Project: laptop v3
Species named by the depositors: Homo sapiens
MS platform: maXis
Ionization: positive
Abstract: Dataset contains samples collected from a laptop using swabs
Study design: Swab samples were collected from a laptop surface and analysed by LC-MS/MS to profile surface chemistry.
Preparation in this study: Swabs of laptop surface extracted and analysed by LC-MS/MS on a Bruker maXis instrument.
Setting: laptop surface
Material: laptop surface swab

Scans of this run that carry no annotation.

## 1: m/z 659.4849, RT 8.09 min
64.9050,13.20 / 88.0583,12.18 / 146.1027,11.93 / 151.0766,12.94 / 203.0270,15.73 / 219.0541,21.33 / 232.2226,12.18 / 233.0746,81.20 / 234.0840,12.94 / 247.0991,17.26 / 250.1562,12.18 / 288.3416,12.94 / 305.1629,12.18 / 317.1704,23.35 / 329.2201,12.18 / 347.2177,28.93 / 351.2087,12.44 / 377.2255,20.81 / 391.3667,14.47 / 401.2330,54.83 / 402.2315,23.35 / 403.0259,15.48 / 403.2448,100.00 / 404.2514,25.63 / 405.2528,12.94 / 407.2446,20.81 / 415.2769,19.29 / 415.3141,12.44 / 431.3023,12.44 / 521.3927,12.18 / 590.4517,13.20 / 598.4019,12.70 / 619.4128,12.18 / 656.4510,25.88 / 657.4553,54.59 / 659.4844,80.22

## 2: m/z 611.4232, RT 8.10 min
112.0072,3.31 / 119.0816,3.24 / 137.0954,2.98 / 147.0416,3.24 / 195.1004,3.17 / 249.1885,3.64 / 261.1536,3.17 / 293.1905,4.23 / 304.0905,3.17 / 316.2070,3.57 / 339.1636,3.11 / 363.2704,3.17 / 371.9633,3.37 / 381.1703,3.57 / 411.3642,3.51 / 437.4028,3.97 / 445.2607,3.17 / 466.3637,3.11 / 473.9481,2.98 / 476.3672,3.84 / 495.3938,2.91 / 501.4404,3.51 / 552.3291,3.57 / 557.4161,3.11 / 568.7029,3.44 / 572.1414,3.37 / 589.8807,2.91 / 597.8912,2.98 / 599.0880,3.37 / 603.8136,3.17 / 608.4666,4.83 / 609.1319,4.23 / 609.4294,9.33 / 611.4257,100.00

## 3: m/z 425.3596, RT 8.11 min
62.9715,11.30 / 91.0560,9.63 / 95.0913,10.04 / 105.0732,15.27 / 123.1233,9.00 / 129.0852,9.63 / 131.0879,9.20 / 135.1049,11.71 / 136.0913,11.30 / 137.1349,8.58 / 142.0924,10.04 / 149.1008,12.76 / 157.0967,16.11 / 169.1079,10.46 / 170.1093,9.41 / 187.1431,8.37 / 189.1287,8.58 / 197.1346,9.63 / 199.1472,8.79 / 201.1301,9.83 / 221.1546,8.37 / 222.9087,8.79 / 231.1541,10.67 / 243.2106,8.37 / 252.1131,8.79 / 253.2073,9.41 / 313.2971,10.25 / 317.2969,9.20 / 327.7064,10.25 / 341.3079,8.37 / 346.6815,10.46 / 357.3191,8.37 / 378.0010,8.79 / 393.3439,15.06 / 411.3516,9.41 / 425.3593,100.00

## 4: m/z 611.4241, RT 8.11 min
111.0789,1.97 / 185.1273,1.86 / 188.1810,2.20 / 198.0707,1.93 / 214.1549,1.78 / 226.9540,2.17 / 229.1419,1.93 / 267.1292,1.78 / 278.0815,1.97 / 329.2128,2.51 / 331.1636,1.90 / 333.1594,1.93 / 341.2565,1.82 / 356.1844,1.86 / 357.1884,1.93 / 360.2018,2.13 / 365.1488,2.20 / 476.3506,1.74 / 484.3073,1.70 / 489.6786,2.17 / 515.3710,2.01 / 543.3724,1.90 / 558.3036,2.63 / 567.2430,1.78 / 574.9081,2.20 / 575.3564,1.90 / 593.4260,1.78 / 594.4874,1.70 / 599.0002,2.59 / 608.2388,2.17 / 608.4567,4.45 / 608.5233,2.51 / 609.4308,5.92 / 609.5045,2.36 / 609.9118,2.44 / 611.4237,100.00

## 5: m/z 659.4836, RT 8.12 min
65.8972,6.70 / 90.0286,7.79 / 107.0859,7.92 / 119.0490,6.97 / 121.0951,6.97 / 226.9548,7.24 / 233.0754,32.25 / 234.0759,12.43 / 247.0459,6.70 / 300.7774,6.83 / 317.1721,14.89 / 329.2329,12.02 / 341.2161,7.10 / 345.1430,6.97 / 375.2090,10.38 / 375.3226,7.92 / 377.2254,14.21 / 378.2079,6.70 / 379.2418,13.11 / 380.2545,8.47 / 383.2200,10.52 / 385.0351,7.10 / 385.2396,9.97 / 400.2123,6.70 / 401.2285,39.89 / 402.2305,20.50 / 403.2433,100.00 / 404.2476,13.66 / 405.2280,16.66 / 405.2612,18.71 / 465.3377,6.83 / 564.4474,7.10 / 601.4428,7.51 / 656.4582,12.29 / 657.4694,46.58 / 659.4837,39.06

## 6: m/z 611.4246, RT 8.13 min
150.1275,0.86 / 203.1548,0.75 / 210.0920,0.91 / 217.1134,0.98 / 261.0994,0.89 / 267.1525,0.84 / 317.1836,0.76 / 333.1616,0.98 / 355.1380,0.98 / 359.1833,1.14 / 359.2156,0.99 / 361.1970,0.88 / 424.9051,0.86 / 453.2781,0.76 / 457.1517,0.76 / 525.0005,0.86 / 529.4112,0.76 / 543.3471,0.78 / 549.4269,0.73 / 608.4538,1.92 / 609.0725,0.75 / 609.4274,2.53 / 609.6434,0.81 / 609.8890,0.89 / 611.4251,100.00

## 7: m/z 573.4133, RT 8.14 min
153.0901,3.99 / 315.1466,3.09 / 315.2009,4.59 / 317.1726,100.00 / 318.1772,24.79 / 319.1841,5.19 / 571.4183,5.94 / 571.4625,3.94 / 573.4111,24.24

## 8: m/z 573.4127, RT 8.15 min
291.1599,3.62 / 317.1732,100.00 / 318.1747,29.44 / 319.1829,3.90 / 551.0361,3.15 / 573.4122,17.36

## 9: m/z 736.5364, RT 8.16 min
124.1185,3.99 / 129.9877,7.66 / 158.9660,6.20 / 203.0517,5.13 / 234.0706,4.48 / 241.2176,3.91 / 247.0995,3.99 / 269.2007,3.83 / 271.1226,3.91 / 276.1951,3.91 / 279.1674,3.91 / 293.2283,3.91 / 297.0923,3.91 / 301.1885,4.57 / 317.1629,4.40 / 320.2594,4.48 / 377.2275,6.27 / 377.2983,4.57 / 380.3249,4.64 / 403.2860,4.64 / 415.2226,3.99 / 422.2570,3.99 / 441.3090,6.11 / 449.3324,4.07 / 461.2894,3.75 / 482.3073,5.54 / 485.2933,7.17 / 492.2878,3.91 / 531.4010,4.40 / 574.4876,3.91 / 597.4496,4.16 / 668.4994,4.24 / 732.5086,4.97 / 733.5329,9.62 / 734.5496,3.83 / 736.5360,100.00

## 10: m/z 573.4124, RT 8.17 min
317.1727,100.00 / 318.1746,24.02 / 319.1841,6.57 / 573.4135,18.14

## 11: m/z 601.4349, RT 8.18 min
95.0844,6.82 / 117.0676,4.92 / 123.0857,5.59 / 130.9102,5.93 / 140.9969,5.26 / 158.1576,4.92 / 163.0692,5.59 / 183.0953,5.26 / 226.9448,4.81 / 229.1898,4.92 / 251.1406,5.48 / 279.1932,6.49 / 284.1659,6.49 / 287.1807,5.70 / 299.1565,5.26 / 303.1579,5.48 / 311.2086,4.70 / 317.1732,100.00 / 318.1729,9.73 / 329.1871,5.26 / 344.1716,4.92 / 345.1996,41.16 / 346.2064,16.77 / 347.1811,6.38 / 347.2098,5.03 / 350.2000,4.81 / 369.2580,5.59 / 403.4685,5.15 / 445.3313,6.93 / 457.3501,6.04 / 527.3571,4.81 / 543.3870,5.48 / 544.5047,5.70 / 597.4138,6.04 / 599.4239,18.79 / 601.4339,21.25

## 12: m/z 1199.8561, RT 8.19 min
129.9813,8.98 / 138.0701,8.58 / 158.9689,11.38 / 166.0948,8.78 / 183.1169,9.98 / 197.9867,9.38 / 201.0509,9.98 / 226.9478,12.98 / 265.9662,15.77 / 274.0832,8.58 / 303.1925,8.39 / 320.1864,8.39 / 353.0712,8.58 / 393.2172,9.18 / 394.1917,8.39 / 401.9242,10.58 / 404.3277,8.39 / 405.2279,8.58 / 409.2126,8.58 / 464.2654,8.78 / 469.9168,16.56 / 471.3491,12.77 / 524.8166,8.39 / 573.4048,8.78 / 574.4141,13.57 / 599.4113,8.78 / 616.4211,8.78 / 617.4683,9.98 / 651.8717,9.38 / 687.4893,10.18 / 713.5037,9.38 / 739.5306,10.38 / 845.6674,8.98 / 961.0999,8.58 / 1021.6512,8.78 / 1199.8521,100.00

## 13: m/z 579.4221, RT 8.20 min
107.9697,17.85 / 120.0862,19.92 / 128.9541,17.43 / 147.1138,16.60 / 180.0755,20.75 / 189.0548,17.43 / 204.1987,22.00 / 209.2449,20.75 / 211.1101,18.26 / 234.1141,22.83 / 245.1397,17.02 / 257.1136,18.26 / 268.7957,19.92 / 287.0899,18.26 / 294.1523,17.85 / 319.1835,17.02 / 321.2407,16.60 / 338.0897,18.68 / 348.2715,23.66 / 365.7492,25.32 / 377.1352,18.26 / 413.3829,19.09 / 467.2913,17.43 / 471.9756,17.02 / 477.4390,17.85 / 478.3606,19.09 / 494.2786,17.02 / 509.2673,18.26 / 509.3257,19.09 / 514.2787,18.68 / 531.3654,22.83 / 532.4202,17.02 / 576.2197,22.00 / 576.4402,39.84 / 577.4098,31.54 / 579.4254,100.00

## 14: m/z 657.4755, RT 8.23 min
121.0624,6.88 / 162.0504,6.61 / 167.1091,6.48 / 203.1348,6.07 / 207.1020,6.21 / 211.0900,10.80 / 233.0785,11.20 / 235.0953,7.15 / 245.0779,7.29 / 261.1451,8.23 / 263.1339,7.15 / 319.2023,7.02 / 342.2310,6.34 / 362.9259,6.88 / 375.2151,9.58 / 376.2521,6.48 / 377.2318,6.21 / 378.2243,7.97 / 399.2165,6.88 / 401.1880,6.75 / 401.2318,43.58 / 402.2346,20.24 / 402.3239,9.58 / 403.2440,8.91 / 405.2249,6.88 / 406.1782,6.75 / 427.2814,6.34 / 486.2134,6.61 / 519.4199,6.48 / 527.3492,7.02 / 562.3713,7.15 / 591.4229,6.48 / 655.4458,13.77 / 655.4803,11.47 / 655.9731,7.15 / 657.4697,100.00

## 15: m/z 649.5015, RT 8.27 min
63.9951,15.14 / 98.1042,16.09 / 109.1012,15.45 / 122.1217,16.41 / 127.8684,17.35 / 137.1282,15.45 / 147.1094,15.14 / 162.1342,16.72 / 189.0499,16.09 / 195.0755,13.88 / 209.1248,22.08 / 211.0879,23.97 / 212.1117,15.77 / 239.2390,16.41 / 273.1961,15.45 / 280.7581,16.72 / 294.9405,14.51 / 313.2795,14.83 / 319.1830,18.30 / 337.2467,15.77 / 343.2144,14.20 / 345.1180,16.41 / 347.2173,21.45 / 361.2018,15.77 / 365.1497,14.20 / 427.2820,14.51 / 475.3373,14.51 / 489.3366,20.19 / 495.3993,16.09 / 517.3895,14.20 / 565.6116,15.77 / 583.2839,14.51 / 645.4927,19.24 / 646.5091,20.83 / 647.4534,100.00 / 647.4722,62.79

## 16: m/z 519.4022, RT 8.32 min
48.0734,5.80 / 135.0819,7.24 / 151.1158,5.31 / 159.1207,9.34 / 186.8904,6.12 / 189.8790,6.76 / 191.8157,7.09 / 207.1278,7.41 / 217.1308,9.18 / 218.1135,7.09 / 233.1134,100.00 / 234.1212,30.27 / 234.9429,7.09 / 235.1300,88.87 / 235.1630,5.64 / 236.1330,7.09 / 237.1426,6.44 / 247.1212,5.64 / 249.1515,5.80 / 263.1532,5.64 / 264.1671,6.92 / 267.1620,8.22 / 289.2170,5.80 / 290.1749,6.28 / 322.2435,6.92 / 337.1184,6.12 / 375.1959,6.44 / 391.3198,7.73 / 403.8250,6.12 / 449.3405,5.96 / 453.3878,5.47 / 457.3171,6.60 / 481.3496,6.28 / 501.4007,9.66 / 517.3861,25.93 / 519.3978,31.57

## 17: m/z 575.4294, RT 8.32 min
97.0649,7.29 / 107.0832,7.78 / 153.8068,6.95 / 159.1172,6.29 / 166.1157,12.41 / 173.1287,6.62 / 185.8883,8.28 / 189.1317,8.94 / 197.9674,6.46 / 240.9550,9.11 / 263.0855,7.95 / 274.1563,7.95 / 278.2178,8.44 / 293.1601,6.46 / 307.2231,7.95 / 316.1860,7.45 / 317.1782,25.66 / 319.1869,100.00 / 320.1905,15.89 / 321.1972,12.25 / 322.7292,6.95 / 326.3043,6.62 / 327.2389,7.62 / 345.2985,7.95 / 377.3599,7.95 / 413.2138,6.95 / 426.2749,6.95 / 490.8415,6.62 / 493.3338,7.29 / 517.3824,8.11 / 531.4391,7.12 / 550.6297,7.12 / 551.3765,7.95 / 573.4175,19.04 / 573.9269,7.29 / 575.4247,73.00

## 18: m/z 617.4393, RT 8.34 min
153.1910,4.64 / 158.9593,7.08 / 205.0810,4.39 / 217.1221,4.64 / 217.1983,4.05 / 224.1280,4.30 / 240.9622,13.75 / 245.1496,4.89 / 246.7901,4.21 / 261.1418,3.96 / 273.1433,3.88 / 279.1531,3.96 / 309.2552,3.88 / 315.1577,10.46 / 317.1661,6.32 / 331.1424,7.17 / 333.1678,31.03 / 334.1707,9.19 / 335.1759,6.24 / 361.2012,8.43 / 363.2025,6.83 / 409.1415,4.05 / 433.3331,4.30 / 435.3306,3.88 / 448.9404,4.13 / 473.2953,4.81 / 499.7638,3.88 / 526.2177,3.96 / 528.4100,4.64 / 574.4229,4.05 / 577.3721,3.96 / 603.9073,3.96 / 615.4202,7.59 / 615.4485,9.70 / 615.5790,4.64 / 617.4399,100.00

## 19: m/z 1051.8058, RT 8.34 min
93.0653,4.46 / 109.0949,4.46 / 193.0793,4.74 / 200.9585,4.83 / 226.9559,8.81 / 254.8775,4.83 / 275.1682,4.36 / 341.2093,4.36 / 352.2146,5.12 / 352.3105,5.21 / 365.0355,5.50 / 375.2848,4.64 / 403.8773,4.74 / 487.3280,4.46 / 537.3937,100.00 / 538.3986,20.85 / 539.3926,14.22 / 539.4220,4.74 / 539.4788,4.74 / 540.4012,5.88 / 579.4046,5.78 / 584.3934,5.12 / 611.3876,4.74 / 635.4874,4.93 / 665.4540,4.36 / 671.4230,4.93 / 683.4432,4.46 / 702.4633,4.83 / 729.5623,4.46 / 739.4301,4.36 / 990.2211,4.64 / 1047.5138,5.02 / 1047.7612,5.50 / 1048.7539,4.74 / 1049.7256,5.88 / 1049.7522,7.20

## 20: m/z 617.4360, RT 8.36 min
115.0348,7.27 / 121.0624,5.89 / 125.0617,6.27 / 139.1074,5.89 / 166.0925,6.39 / 181.2170,6.89 / 191.0645,6.64 / 243.1318,8.15 / 257.2351,6.02 / 259.1673,8.90 / 304.9789,7.27 / 315.1547,7.14 / 331.1498,15.66 / 332.1508,5.89 / 333.1648,28.56 / 334.1759,6.02 / 335.1804,12.90 / 359.1698,7.64 / 359.2181,6.14 / 361.1885,12.54 / 361.2298,8.77 / 365.1490,5.89 / 411.3683,7.02 / 462.3529,7.02 / 475.3526,6.27 / 481.2970,6.27 / 503.3138,11.78 / 504.9198,6.27 / 527.3916,6.27 / 528.4220,6.64 / 550.9000,6.02 / 579.3490,7.27 / 599.0053,7.64 / 615.4333,21.68 / 615.5063,13.28 / 617.4383,100.00

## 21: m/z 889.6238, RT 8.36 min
123.1278,8.20 / 145.1021,7.64 / 154.1004,7.50 / 206.0929,6.93 / 226.9519,8.34 / 227.2076,7.07 / 249.1132,9.33 / 297.1810,7.64 / 311.6759,7.35 / 333.2155,7.07 / 334.2145,7.92 / 347.9747,7.07 / 349.1882,7.35 / 364.3438,7.07 / 365.1338,9.33 / 411.2877,8.06 / 424.1465,7.64 / 445.2649,7.50 / 629.4255,7.35 / 631.4265,17.68 / 632.4167,11.46 / 633.4395,7.21 / 643.3409,9.19 / 776.6287,7.21 / 834.0853,7.64 / 836.1656,8.48 / 853.5227,7.50 / 864.1231,8.48 / 866.9664,7.21 / 885.6336,11.46 / 885.6873,7.07 / 886.6400,10.89 / 886.7185,9.76 / 887.0884,11.04 / 887.6465,36.77 / 889.6185,100.00

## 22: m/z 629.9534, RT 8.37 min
61.0019,37.90 / 158.9650,69.71 / 173.1521,95.48 / 181.1340,40.92 / 185.1295,37.90 / 211.0880,67.44 / 214.1539,74.30 / 215.1427,38.66 / 226.9532,55.31 / 259.1682,62.13 / 262.0285,46.98 / 269.1677,40.17 / 272.6995,38.66 / 290.7746,38.66 / 303.2025,35.62 / 345.2032,100.00 / 346.2090,63.68 / 347.2170,61.38 / 350.2341,48.49 / 362.9295,48.49 / 373.2017,40.17 / 375.2172,53.05 / 376.2162,49.25 / 430.9286,45.48 / 462.8832,38.66 / 551.3015,39.41 / 563.4070,37.15 / 565.4012,53.05 / 585.4410,45.48 / 594.9193,68.95 / 626.4170,50.00 / 626.4518,85.64 / 627.4601,91.67 / 627.4675,71.25 / 628.4507,40.92 / 629.9454,58.36

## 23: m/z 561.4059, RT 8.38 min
62.9052,9.59 / 137.1023,12.62 / 193.0818,9.59 / 203.1517,10.10 / 205.0807,9.59 / 206.1157,9.34 / 207.1019,11.61 / 238.7774,13.38 / 249.1006,10.10 / 265.0759,9.59 / 267.1195,10.35 / 267.2008,10.61 / 277.1409,17.93 / 282.2789,9.59 / 291.1537,10.10 / 292.1563,11.61 / 301.1721,10.86 / 302.1859,22.99 / 303.1823,15.66 / 304.1980,10.10 / 305.1741,16.66 / 306.1711,11.61 / 308.1507,9.34 / 309.2408,9.59 / 358.6989,9.85 / 389.3629,11.36 / 409.2656,10.86 / 495.3910,12.62 / 542.4288,11.36 / 558.4297,14.39 / 558.4918,9.34 / 559.3906,28.27 / 559.4294,27.78 / 559.5126,9.85 / 559.5920,11.61 / 561.4080,100.00

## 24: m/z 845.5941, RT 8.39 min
191.1084,4.54 / 223.0870,4.54 / 305.2011,4.64 / 317.2191,4.82 / 331.1895,4.73 / 334.2181,4.54 / 335.1859,6.96 / 335.2240,5.29 / 337.0999,6.40 / 431.3080,4.64 / 487.3085,7.23 / 489.3488,4.64 / 497.2988,4.54 / 502.1620,4.73 / 547.3351,7.05 / 565.3929,6.30 / 587.3412,5.94 / 588.3539,6.87 / 600.2372,4.82 / 769.5294,5.01 / 775.5847,6.49 / 778.5600,5.01 / 794.5811,5.29 / 813.5553,4.92 / 814.5661,10.39 / 815.0707,6.03 / 825.4015,6.59 / 841.5836,8.53 / 841.7122,4.64 / 842.5719,26.34 / 842.8127,6.87 / 842.9184,5.29 / 843.0835,17.99 / 843.5927,40.99 / 843.7307,4.64 / 845.5977,100.00

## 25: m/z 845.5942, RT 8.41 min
121.0601,10.58 / 129.9883,10.80 / 149.0959,12.10 / 169.0734,10.80 / 202.1184,10.58 / 249.1081,11.88 / 291.1510,11.02 / 319.1984,17.93 / 333.2033,11.44 / 341.2234,14.04 / 383.2034,14.47 / 384.1928,10.80 / 449.2473,11.23 / 488.3330,13.61 / 517.3819,15.55 / 530.3587,20.08 / 559.3198,14.90 / 560.3730,11.02 / 570.3353,12.74 / 575.3803,11.02 / 587.3478,11.44 / 645.4278,18.14 / 705.5054,13.61 / 725.6294,11.44 / 775.8418,11.02 / 806.2774,14.90 / 813.9101,12.74 / 822.5472,12.74 / 841.6404,26.12 / 841.8909,12.74 / 842.5682,11.88 / 843.0845,39.09 / 843.5921,94.82 / 843.9578,11.23 / 844.0898,55.52 / 845.5880,100.00

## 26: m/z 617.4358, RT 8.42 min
170.0678,9.86 / 175.0807,8.13 / 207.1018,8.31 / 215.0609,8.13 / 219.1102,10.38 / 235.0829,8.13 / 249.1206,9.00 / 259.1722,19.03 / 261.1470,14.54 / 273.1002,7.27 / 299.8091,8.31 / 302.1551,9.00 / 303.1930,7.44 / 307.1916,17.99 / 317.1411,7.61 / 325.1663,7.44 / 331.1883,12.81 / 333.1687,56.93 / 334.1894,7.61 / 335.1779,34.59 / 346.2152,7.44 / 348.2050,7.27 / 357.2014,7.44 / 359.1754,9.17 / 361.2414,11.94 / 363.2159,11.07 / 378.2950,7.44 / 409.3540,7.27 / 461.3570,7.79 / 499.3585,8.48 / 505.3934,9.52 / 531.4299,8.48 / 555.3428,8.48 / 596.4868,7.61 / 615.4225,27.69 / 617.4374,100.00

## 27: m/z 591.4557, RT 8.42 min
99.0398,15.16 / 139.0417,11.95 / 139.0792,12.24 / 152.1269,12.24 / 157.0992,11.37 / 185.1165,15.16 / 191.1084,20.70 / 206.0472,18.37 / 217.1071,14.58 / 233.1113,10.78 / 239.1862,11.66 / 247.1616,15.16 / 252.8715,13.42 / 277.1505,12.83 / 299.2206,11.37 / 305.1712,23.90 / 306.1746,10.78 / 307.1856,100.00 / 307.2402,13.12 / 308.1913,31.20 / 317.1641,17.49 / 318.1733,23.33 / 330.2853,13.12 / 333.2022,33.81 / 334.2144,12.83 / 349.2076,13.99 / 397.1629,12.24 / 449.2431,13.71 / 476.4058,11.08 / 517.4136,12.83 / 529.4149,10.78 / 532.3976,11.37 / 571.7086,13.71 / 574.3886,11.66 / 588.4085,11.66 / 589.4262,24.49

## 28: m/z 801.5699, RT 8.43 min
129.9895,3.40 / 146.0379,3.82 / 158.9638,3.82 / 211.8450,3.82 / 226.9483,5.83 / 229.0067,4.03 / 275.1548,3.47 / 283.1216,3.89 / 355.1451,3.40 / 366.1530,3.40 / 374.1874,4.93 / 418.2314,4.86 / 475.3028,3.68 / 515.2517,3.54 / 517.2679,4.31 / 517.3798,3.40 / 519.2892,5.42 / 531.3718,4.44 / 545.3501,8.26 / 562.4042,5.14 / 601.3989,5.97 / 615.4503,3.47 / 663.4288,3.61 / 687.5378,3.54 / 701.4512,4.65 / 709.9562,3.82 / 712.9849,3.82 / 767.1156,3.68 / 781.5525,3.47 / 785.1144,3.75 / 790.2714,3.54 / 798.0552,4.72 / 798.5780,4.31 / 799.2466,3.82 / 799.5814,6.25 / 801.5690,100.00

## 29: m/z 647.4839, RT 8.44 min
111.0937,14.92 / 148.1216,13.54 / 158.9617,14.64 / 161.1378,16.30 / 201.1670,13.81 / 226.9488,17.68 / 232.1440,14.92 / 238.8790,13.26 / 277.1574,14.37 / 289.1460,15.47 / 317.1686,14.64 / 334.1774,29.57 / 335.1855,26.81 / 335.2119,18.24 / 336.9249,16.30 / 361.2277,38.67 / 361.2949,13.54 / 362.2083,20.17 / 362.2388,16.58 / 363.2221,24.58 / 364.2111,12.99 / 389.2296,17.13 / 391.2433,100.00 / 392.2477,49.73 / 395.2080,14.64 / 467.4038,14.92 / 544.3668,15.47 / 561.4092,21.83 / 562.4230,21.55 / 605.4500,13.54 / 612.4398,17.41 / 631.4754,14.64 / 644.4564,19.06 / 644.5321,14.92 / 645.4681,76.51 / 647.4805,79.83

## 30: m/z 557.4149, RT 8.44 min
195.0932,36.18 / 197.9673,70.21 / 228.9556,45.75 / 247.0868,39.36 / 253.1944,46.80 / 263.1339,46.80 / 265.9538,41.48 / 270.2390,37.23 / 275.1281,43.63 / 281.3010,39.36 / 282.1488,35.11 / 288.1595,44.68 / 290.9274,42.55 / 290.9952,37.23 / 298.1590,38.31 / 299.1614,87.26 / 300.1814,42.55 / 301.1761,100.00 / 301.6820,36.18 / 302.1871,59.57 / 303.1932,34.03 / 306.2688,40.43 / 312.1537,41.48 / 313.2720,42.55 / 349.2711,44.68 / 352.8180,58.50 / 473.3322,40.43 / 474.2948,37.23 / 484.1152,32.98 / 486.4457,42.55 / 489.4415,32.98 / 492.2302,35.11 / 515.3489,42.55 / 555.3783,40.43 / 555.5307,36.18 / 557.4167,63.82

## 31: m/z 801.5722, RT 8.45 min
138.0659,6.51 / 161.0194,6.63 / 163.0723,8.26 / 181.0888,7.39 / 226.9566,9.39 / 266.9770,7.01 / 289.1429,6.26 / 291.1482,6.26 / 314.6677,7.14 / 321.0955,6.63 / 337.1031,12.02 / 349.0151,6.76 / 375.2502,7.26 / 381.2062,6.26 / 381.9245,7.14 / 392.2097,6.76 / 415.2378,6.38 / 420.2410,7.14 / 461.7680,7.89 / 491.3267,9.14 / 513.3155,7.01 / 516.3358,9.51 / 517.2800,8.76 / 546.3327,7.51 / 547.3601,10.14 / 593.4854,8.14 / 601.4044,8.26 / 615.5102,6.26 / 621.5240,6.63 / 624.0946,7.51 / 659.7673,7.64 / 741.5028,7.01 / 798.6190,6.38 / 799.5329,12.51 / 799.5751,9.51 / 801.5701,100.00

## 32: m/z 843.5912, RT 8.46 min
219.1870,5.64 / 226.9512,7.70 / 237.1459,6.29 / 265.9584,5.10 / 291.2059,6.94 / 301.1368,6.29 / 305.1252,5.53 / 305.2573,5.97 / 356.1581,6.07 / 362.0025,5.21 / 379.1819,6.40 / 383.2509,5.10 / 450.3194,6.29 / 477.3534,5.31 / 502.3055,5.31 / 515.3539,7.37 / 515.4443,5.53 / 525.4244,6.07 / 533.8542,6.07 / 560.3670,5.31 / 566.9127,6.62 / 585.1149,7.59 / 585.3506,5.21 / 591.4814,5.10 / 707.4636,6.73 / 715.1643,5.31 / 777.6113,5.31 / 807.5273,5.86 / 808.0812,5.42 / 815.0662,6.18 / 839.5196,5.97 / 839.6001,7.70 / 840.1105,6.73 / 840.5579,5.64 / 841.5783,34.72 / 843.5898,100.00

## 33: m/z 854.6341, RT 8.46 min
81.9415,12.45 / 158.9683,17.22 / 164.0845,9.75 / 191.1170,10.17 / 205.0782,17.43 / 216.9259,9.75 / 226.9563,18.68 / 227.9639,9.96 / 234.2700,9.75 / 248.0225,9.96 / 277.1081,9.75 / 303.1555,12.45 / 319.2274,11.00 / 373.1653,10.38 / 375.2278,11.62 / 397.1994,9.75 / 399.2669,9.75 / 427.2497,10.79 / 572.3279,10.17 / 575.3862,11.00 / 575.4234,15.56 / 587.3848,9.96 / 599.4227,10.58 / 601.3391,10.58 / 601.4012,12.66 / 634.4704,10.17 / 655.4633,11.83 / 695.5447,14.73 / 721.4799,10.17 / 769.8783,11.83 / 790.5461,11.41 / 802.5743,10.79 / 821.5453,11.21 / 851.5474,12.04 / 851.5999,14.94 / 854.6333,100.00

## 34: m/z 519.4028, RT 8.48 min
98.1140,12.72 / 129.9931,9.53 / 134.0808,13.21 / 184.8897,9.78 / 233.1176,14.67 / 235.1309,100.00 / 236.1375,7.82 / 237.1306,9.05 / 240.0578,8.31 / 244.1020,8.80 / 250.1567,9.29 / 252.8657,12.23 / 261.1027,10.52 / 261.1508,11.98 / 267.1492,9.29 / 316.9293,12.47 / 363.2672,6.85 / 389.2027,7.09 / 400.4081,10.76 / 407.1690,7.58 / 433.2794,8.07 / 451.3539,7.58 / 471.3463,8.31 / 475.3526,9.29 / 499.4083,8.31 / 499.4706,8.07 / 501.3077,8.31 / 503.4069,8.07 / 516.2979,10.52 / 517.3809,18.58 / 517.4520,9.53 / 517.6995,6.36 / 519.4009,50.63

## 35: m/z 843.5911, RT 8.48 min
133.8967,4.80 / 197.2463,4.64 / 217.1177,4.00 / 226.9542,13.11 / 238.1514,5.36 / 274.1741,3.92 / 351.0278,4.24 / 372.9771,5.04 / 398.2463,4.56 / 471.3420,3.84 / 473.3560,3.92 / 518.2245,3.92 / 587.3420,5.36 / 607.7791,5.83 / 617.4209,4.88 / 777.5381,4.08 / 777.6028,4.64 / 785.6057,4.24 / 815.5147,4.80 / 818.4931,4.32 / 824.8660,4.56 / 826.1743,3.84 / 833.1549,3.92 / 839.5652,4.40 / 839.6208,5.11 / 840.5870,7.12 / 840.6033,5.44 / 840.6947,5.04 / 841.3896,6.23 / 841.5889,12.71 / 841.9368,4.80 / 843.5938,100.00

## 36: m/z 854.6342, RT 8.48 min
148.1193,9.08 / 158.9706,13.01 / 209.8327,10.25 / 226.9519,27.42 / 246.1783,9.66 / 257.1302,9.08 / 277.1709,10.46 / 309.1819,10.25 / 317.1736,11.44 / 383.7415,10.65 / 403.2183,11.64 / 411.2964,9.27 / 433.2835,10.25 / 445.2614,11.24 / 447.9005,15.58 / 499.2706,8.87 / 587.2814,9.08 / 592.2604,9.27 / 597.4255,10.65 / 599.4264,12.62 / 601.3337,17.94 / 665.0388,10.85 / 675.5021,9.27 / 721.5601,10.06 / 735.9898,10.65 / 819.4207,9.86 / 822.0584,10.06 / 825.5457,10.06 / 832.8794,10.06 / 837.5131,9.08 / 838.2153,9.66 / 851.5637,15.58 / 852.2777,11.24 / 852.5870,10.85 / 852.6391,21.11 / 854.6415,100.00

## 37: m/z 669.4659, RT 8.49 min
93.0193,6.38 / 119.9884,6.13 / 136.1264,6.51 / 158.9631,5.87 / 164.9211,5.87 / 167.0732,5.87 / 169.1281,6.26 / 201.1531,6.38 / 216.9142,5.87 / 226.9503,13.42 / 228.9829,6.51 / 245.1902,6.00 / 264.9695,6.38 / 265.9591,26.95 / 343.2253,7.41 / 365.1250,7.54 / 374.2032,5.87 / 384.1195,6.00 / 387.1693,6.77 / 416.3186,5.87 / 417.2233,14.05 / 429.8300,5.87 / 443.3124,5.87 / 533.3489,6.90 / 543.3935,6.26 / 634.4353,6.13 / 637.4492,6.13 / 638.4034,8.43 / 640.8879,7.66 / 650.3618,6.00 / 664.9534,6.13 / 665.4628,7.92 / 666.4855,14.17 / 667.4637,7.54 / 667.5351,12.39 / 669.4676,100.00

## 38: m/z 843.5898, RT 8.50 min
129.9907,3.35 / 183.0931,2.97 / 195.0711,3.22 / 226.9532,9.35 / 265.1539,3.22 / 265.9630,6.63 / 307.9486,3.10 / 317.1734,3.35 / 333.2340,2.97 / 356.0002,3.22 / 356.1128,3.67 / 365.1281,3.16 / 430.9087,3.67 / 508.9318,3.35 / 518.5592,3.03 / 531.2697,3.54 / 584.3739,3.16 / 585.3388,3.92 / 648.5724,3.16 / 726.8896,3.41 / 735.4014,3.22 / 776.5755,4.30 / 777.5798,3.79 / 795.4903,3.73 / 806.7640,3.54 / 814.5491,3.10 / 818.2252,3.28 / 833.9827,3.60 / 839.5497,2.97 / 839.6028,3.79 / 840.5730,6.13 / 840.6943,3.85 / 840.8458,2.97 / 841.5787,5.31 / 841.6745,3.03 / 843.5920,100.00

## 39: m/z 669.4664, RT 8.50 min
129.9930,5.55 / 130.1563,3.65 / 158.9618,5.78 / 200.9556,3.65 / 207.1364,4.11 / 226.9521,4.87 / 227.9848,4.87 / 265.9679,10.05 / 311.3183,3.65 / 323.2010,4.41 / 345.2395,4.34 / 385.2322,4.64 / 391.2448,9.44 / 401.2380,5.78 / 411.2800,4.03 / 415.2408,4.95 / 415.3138,4.79 / 417.2244,8.07 / 469.9224,4.11 / 483.3544,3.73 / 511.7125,4.26 / 531.4004,4.34 / 531.9442,3.65 / 547.3497,4.11 / 621.4107,6.32 / 643.4272,4.64 / 657.6539,4.41 / 662.0417,3.65 / 666.4905,11.87 / 667.4490,8.67 / 667.4684,7.92 / 667.7847,3.88 / 667.9397,4.49 / 669.4650,100.00

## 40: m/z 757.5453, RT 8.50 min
90.9822,8.20 / 105.0741,9.67 / 129.9952,9.51 / 158.9732,14.92 / 216.2439,8.36 / 226.9495,13.61 / 232.1108,9.51 / 233.0827,10.33 / 262.1478,8.53 / 305.2640,9.18 / 337.2427,8.53 / 345.0659,8.20 / 345.2108,16.72 / 346.2040,8.53 / 365.1645,9.01 / 401.2295,16.88 / 403.2526,13.61 / 429.2644,9.01 / 431.2734,13.11 / 432.3028,8.85 / 483.2728,15.73 / 499.2726,13.94 / 500.2972,8.20 / 501.2883,24.27 / 502.2911,12.62 / 502.4032,8.20 / 503.2962,12.95 / 505.3163,12.95 / 561.8434,10.16 / 587.4208,9.51 / 590.4465,9.01 / 601.4436,8.85 / 689.4885,8.36 / 754.9922,9.01 / 755.5114,16.24 / 757.5365,100.00
